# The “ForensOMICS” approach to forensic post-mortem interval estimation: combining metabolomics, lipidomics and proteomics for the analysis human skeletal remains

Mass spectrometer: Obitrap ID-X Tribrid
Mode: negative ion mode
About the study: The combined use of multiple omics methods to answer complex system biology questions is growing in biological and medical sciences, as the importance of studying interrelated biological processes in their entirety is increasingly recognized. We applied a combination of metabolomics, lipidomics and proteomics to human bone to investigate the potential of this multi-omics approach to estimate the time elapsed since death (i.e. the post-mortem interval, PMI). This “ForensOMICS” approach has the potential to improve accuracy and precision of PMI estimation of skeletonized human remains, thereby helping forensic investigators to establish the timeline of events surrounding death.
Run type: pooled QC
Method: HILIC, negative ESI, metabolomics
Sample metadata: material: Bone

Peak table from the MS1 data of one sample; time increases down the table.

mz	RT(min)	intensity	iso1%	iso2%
581.474	7.22	4.7e4	-	-
636.480	7.23	1.8e5	41	-
781.615	7.23	7.3e4	-	-
697.575	7.23	4.9e4	-	-
662.501	7.23	4.5e4	-	-
762.455	7.24	5.3e4	-	-
466.300	7.24	4.4e4	-	-
614.533	7.25	8.2e4	43	-
823.610	7.25	6.2e4	-	-
683.544	7.25	6.0e4	41	-
604.505	7.25	4.6e4	-	-
615.493	7.26	2.2e5	41	-
648.368	7.26	1.2e5	-	-
712.480	7.26	1.1e5	58	-
919.687	7.26	1.0e5	-	-
772.374	7.26	6.9e4	69	-
941.836	7.26	5.4e4	56	-
510.879	7.26	4.5e4	-	-
862.607	7.26	4.4e4	83	-
666.490	7.27	1.5e5	38	-
552.497	7.27	9.5e4	-	-
637.514	7.27	6.9e4	55	-
556.492	7.27	5.2e4	-	-
779.601	7.28	1.5e5	48	-
800.587	7.28	1.3e5	55	44
797.590	7.28	1.0e5	51	-
875.616	7.28	7.3e4	48	-
1049.783	7.28	7.0e4	-	-
761.516	7.28	6.2e4	48	-
912.603	7.28	4.9e4	-	-
824.610	7.28	4.5e4	-	-
648.482	7.29	1.9e5	43	-
483.326	7.29	1.0e5	-	-
788.579	7.29	9.9e4	78	-
644.379	7.29	6.0e4	-	-
481.329	7.30	2.3e5	-	-
702.505	7.30	1.8e5	37	14
809.612	7.30	9.0e4	57	-
695.543	7.31	1.5e5	46	-
977.683	7.33	7.3e4	-	-
